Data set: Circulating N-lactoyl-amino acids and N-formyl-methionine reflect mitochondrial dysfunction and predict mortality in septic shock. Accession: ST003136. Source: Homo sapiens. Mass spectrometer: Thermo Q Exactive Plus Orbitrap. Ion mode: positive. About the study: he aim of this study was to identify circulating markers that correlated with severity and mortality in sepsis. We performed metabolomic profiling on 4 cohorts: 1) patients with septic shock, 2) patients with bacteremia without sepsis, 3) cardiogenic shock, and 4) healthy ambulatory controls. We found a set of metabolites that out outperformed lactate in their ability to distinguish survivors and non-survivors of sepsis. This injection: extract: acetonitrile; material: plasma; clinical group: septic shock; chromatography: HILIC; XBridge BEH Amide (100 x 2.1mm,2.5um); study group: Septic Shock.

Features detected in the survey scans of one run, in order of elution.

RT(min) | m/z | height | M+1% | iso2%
4.34 | 606.347 | 6.2e4 | - | -
4.36 | 244.064 | 7.3e5 | - | -
4.36 | 215.064 | 3.5e5 | - | -
4.36 | 224.100 | 2.2e5 | - | -
4.36 | 278.171 | 1.3e5 | - | -
4.36 | 208.118 | 1.1e5 | - | -
4.36 | 193.082 | 9.6e4 | - | -
4.36 | 133.061 | 9.0e4 | - | -
4.36 | 138.091 | 7.9e4 | - | -
4.38 | 231.084 | 9.0e5 | - | -
4.38 | 314.123 | 5.7e5 | - | -
4.38 | 258.074 | 3.9e5 | 13 | -
4.38 | 632.400 | 3.1e5 | 35 | -
4.38 | 400.269 | 3.0e5 | 26 | -
4.38 | 615.373 | 2.5e5 | 45 | -
4.38 | 637.355 | 2.5e5 | 40 | -
4.38 | 226.128 | 2.4e5 | - | -
4.38 | 385.310 | 2.1e5 | 35 | -
4.38 | 188.128 | 2.0e5 | - | -
4.38 | 403.320 | 2.0e5 | 31 | -
4.38 | 202.129 | 1.9e5 | - | -
4.38 | 305.043 | 1.6e5 | - | -
4.38 | 174.124 | 1.6e5 | - | -
4.38 | 261.087 | 1.4e5 | - | -
4.38 | 184.097 | 1.3e5 | - | -
4.38 | 336.105 | 1.3e5 | - | -
4.38 | 597.363 | 1.3e5 | - | -
4.38 | 264.082 | 1.2e5 | - | -
4.38 | 422.111 | 9.4e4 | - | -
4.38 | 191.091 | 9.3e4 | - | -
4.38 | 659.337 | 8.0e4 | - | -
4.38 | 331.227 | 7.9e4 | - | -
4.38 | 474.342 | 7.8e4 | - | -
4.38 | 565.262 | 7.5e4 | - | -
4.38 | 777.402 | 7.2e4 | - | -
4.40 | 268.090 | 8.0e5 | 9 | -
4.40 | 100.076 | 3.9e5 | - | -
4.40 | 163.096 | 1.9e5 | - | -
4.40 | 305.086 | 1.8e5 | - | -
4.40 | 327.068 | 1.8e5 | - | -
4.40 | 284.064 | 1.6e5 | - | -
4.40 | 543.280 | 1.4e5 | 36 | -
4.40 | 301.049 | 1.4e5 | - | -
4.40 | 772.447 | 1.4e5 | 40 | -
4.40 | 243.134 | 1.2e5 | - | -
4.40 | 234.087 | 9.7e4 | - | -
4.40 | 159.113 | 9.2e4 | - | -
4.40 | 247.106 | 8.4e4 | - | -
4.40 | 218.102 | 7.5e4 | - | -
4.40 | 129.055 | 7.4e4 | - | -
4.40 | 279.134 | 6.6e4 | - | -
4.40 | 391.157 | 6.3e4 | - | -
4.42 | 514.264 | 2.8e5 | 22 | -
4.42 | 165.013 | 2.4e5 | - | -
4.42 | 240.084 | 2.1e5 | - | -
4.42 | 237.087 | 1.4e5 | - | -
4.42 | 277.090 | 1.3e5 | - | -
4.42 | 519.220 | 1.1e5 | - | -
4.42 | 746.468 | 8.3e4 | - | -
4.44 | 348.238 | 7.6e5 | 15 | -
4.44 | 144.066 | 4.5e5 | - | -
4.44 | 275.123 | 4.0e5 | - | -
4.44 | 176.066 | 3.2e5 | - | -
4.44 | 132.107 | 2.7e5 | - | -
4.44 | 198.076 | 2.3e5 | - | -
4.44 | 80.948 | 2.0e5 | - | -
4.44 | 134.118 | 1.8e5 | - | -
4.44 | 181.072 | 1.5e5 | - | -
4.44 | 337.175 | 1.3e5 | - | -
4.44 | 176.092 | 1.1e5 | - | -
4.44 | 82.945 | 9.1e4 | - | -
4.44 | 132.110 | 8.3e4 | - | -
4.44 | 243.074 | 7.7e4 | - | -
4.44 | 317.149 | 7.1e4 | - | -
4.46 | 84.081 | 9.6e5 | 5 | -
4.46 | 221.092 | 5.7e5 | - | -
4.46 | 158.081 | 5.3e5 | - | -
4.46 | 156.065 | 3.2e5 | - | -
4.46 | 132.098 | 2.7e5 | - | -
4.46 | 217.068 | 2.6e5 | - | -
4.46 | 279.097 | 2.6e5 | - | -
4.46 | 140.070 | 2.0e5 | - | -
4.46 | 297.105 | 2.0e5 | - | -
4.46 | 228.098 | 1.9e5 | - | -
4.46 | 196.058 | 1.8e5 | - | -
4.46 | 203.081 | 1.8e5 | - | -
4.46 | 362.151 | 1.8e5 | 25 | -
4.46 | 215.103 | 1.7e5 | - | -
4.46 | 301.079 | 1.7e5 | - | -
4.46 | 237.019 | 1.6e5 | - | -
4.46 | 353.192 | 1.4e5 | - | -
4.46 | 257.113 | 1.3e5 | - | -
4.46 | 174.076 | 1.3e5 | - | -
4.46 | 180.063 | 1.3e5 | - | -
4.46 | 175.086 | 1.2e5 | - | -
4.46 | 261.144 | 1.2e5 | - | -
4.46 | 171.113 | 1.1e5 | - | -
4.46 | 231.134 | 9.3e4 | - | -
4.46 | 128.953 | 8.7e4 | - | -
4.46 | 127.050 | 7.6e4 | - | -
4.48 | 172.097 | 4.6e5 | - | -
4.48 | 148.097 | 3.6e5 | - | -
4.48 | 186.112 | 2.9e5 | - | -
4.48 | 157.072 | 2.4e5 | - | -
4.48 | 179.054 | 1.1e5 | - | -
4.48 | 324.080 | 1.0e5 | - | -
4.48 | 765.333 | 7.1e4 | - | -
4.50 | 185.042 | 1.0e6 | - | -
4.50 | 192.123 | 6.8e5 | 8 | -
4.50 | 222.097 | 6.3e5 | 10 | -
4.50 | 186.076 | 6.2e5 | 6 | -
4.50 | 175.058 | 6.1e5 | - | -
4.50 | 88.076 | 5.6e5 | - | -
4.50 | 162.076 | 5.5e5 | - | -
4.50 | 492.143 | 4.9e5 | 21 | -
4.50 | 538.149 | 4.4e5 | 29 | -
4.50 | 138.055 | 4.4e5 | - | -
4.50 | 206.040 | 4.4e5 | - | -
4.50 | 277.176 | 3.9e5 | - | -
4.50 | 199.058 | 2.8e5 | - | -
4.50 | 207.024 | 2.5e5 | - | -
4.50 | 126.055 | 1.8e5 | - | -
4.50 | 74.071 | 1.4e5 | - | -
4.50 | 120.066 | 1.3e5 | - | -
4.50 | 242.113 | 1.2e5 | - | -
4.50 | 346.222 | 8.2e4 | - | -
4.50 | 257.186 | 8.2e4 | - | -
4.50 | 578.301 | 7.6e4 | - | -
4.50 | 228.178 | 7.2e4 | - | -
4.50 | 470.217 | 7.0e4 | - | -
4.52 | 260.053 | 1.1e6 | 8 | 9
4.52 | 187.058 | 6.3e5 | - | -
4.52 | 129.102 | 5.3e5 | - | -
4.52 | 184.037 | 4.6e5 | - | -
4.52 | 184.058 | 3.9e5 | - | -
4.52 | 230.139 | 3.7e5 | - | -
4.52 | 190.045 | 2.8e5 | - | -
4.52 | 465.169 | 2.5e5 | - | -
4.52 | 284.020 | 2.3e5 | - | -
4.52 | 104.992 | 2.0e5 | - | -
4.52 | 87.057 | 2.0e5 | - | -
4.52 | 832.468 | 1.9e5 | 56 | -
4.52 | 317.086 | 1.9e5 | - | -
4.52 | 339.068 | 1.6e5 | - | -
4.52 | 335.112 | 1.6e5 | - | -
4.52 | 160.097 | 1.5e5 | - | -
4.52 | 404.133 | 1.2e5 | - | -
4.52 | 165.091 | 1.2e5 | - | -
4.52 | 87.044 | 1.0e5 | - | -
4.52 | 321.976 | 1.0e5 | - | -
4.52 | 398.253 | 9.9e4 | - | -
4.52 | 120.102 | 9.3e4 | - | -
4.52 | 321.078 | 9.1e4 | - | -
4.52 | 216.032 | 8.9e4 | - | -
4.52 | 191.139 | 8.8e4 | - | -
4.52 | 837.424 | 8.6e4 | 47 | -
4.52 | 121.040 | 8.3e4 | - | -
4.52 | 211.069 | 8.1e4 | - | -
4.52 | 72.044 | 7.4e4 | - | -
4.52 | 198.087 | 7.1e4 | - | -
4.52 | 302.038 | 6.5e4 | - | -
4.54 | 102.055 | 1.1e6 | - | -
4.54 | 132.066 | 7.8e5 | - | -
4.54 | 306.001 | 4.9e5 | - | -
4.54 | 295.132 | 4.3e5 | - | -
4.54 | 194.022 | 3.9e5 | - | -
4.54 | 239.100 | 3.7e5 | - | -
4.54 | 433.070 | 3.4e5 | - | -
4.54 | 215.064 | 3.2e5 | - | -
4.54 | 384.266 | 3.2e5 | 35 | -
4.54 | 162.014 | 3.0e5 | - | -
4.54 | 371.148 | 1.9e5 | - | -
4.54 | 127.087 | 1.6e5 | - | -
4.54 | 165.076 | 1.3e5 | - | -
4.54 | 245.113 | 1.1e5 | - | -
4.54 | 130.109 | 1.1e5 | - | -
4.54 | 478.183 | 1.1e5 | - | -
4.54 | 359.124 | 9.8e4 | - | -
4.54 | 275.073 | 7.4e4 | - | -
4.54 | 439.114 | 7.2e4 | - | -
4.54 | 937.332 | 6.9e4 | - | -
4.56 | 148.043 | 9.4e5 | - | -
4.56 | 295.151 | 7.1e5 | - | -
4.56 | 102.037 | 6.5e5 | - | -
4.56 | 217.118 | 5.5e5 | - | -
4.56 | 85.028 | 4.8e5 | - | -
4.56 | 151.058 | 4.4e5 | - | -
4.56 | 158.117 | 4.3e5 | - | -
4.56 | 87.026 | 4.3e5 | - | -
4.56 | 508.138 | 4.2e5 | - | -
4.56 | 200.128 | 4.2e5 | - | -
4.56 | 154.047 | 3.3e5 | - | -
4.56 | 280.104 | 3.2e5 | - | -
4.56 | 175.071 | 2.6e5 | - | -
4.56 | 298.115 | 2.3e5 | - | -
4.56 | 161.063 | 2.3e5 | - | -
4.56 | 204.044 | 2.2e5 | - | -
4.56 | 151.055 | 1.7e5 | - | -
4.56 | 134.031 | 1.6e5 | - | -
4.56 | 302.196 | 1.5e5 | - | -
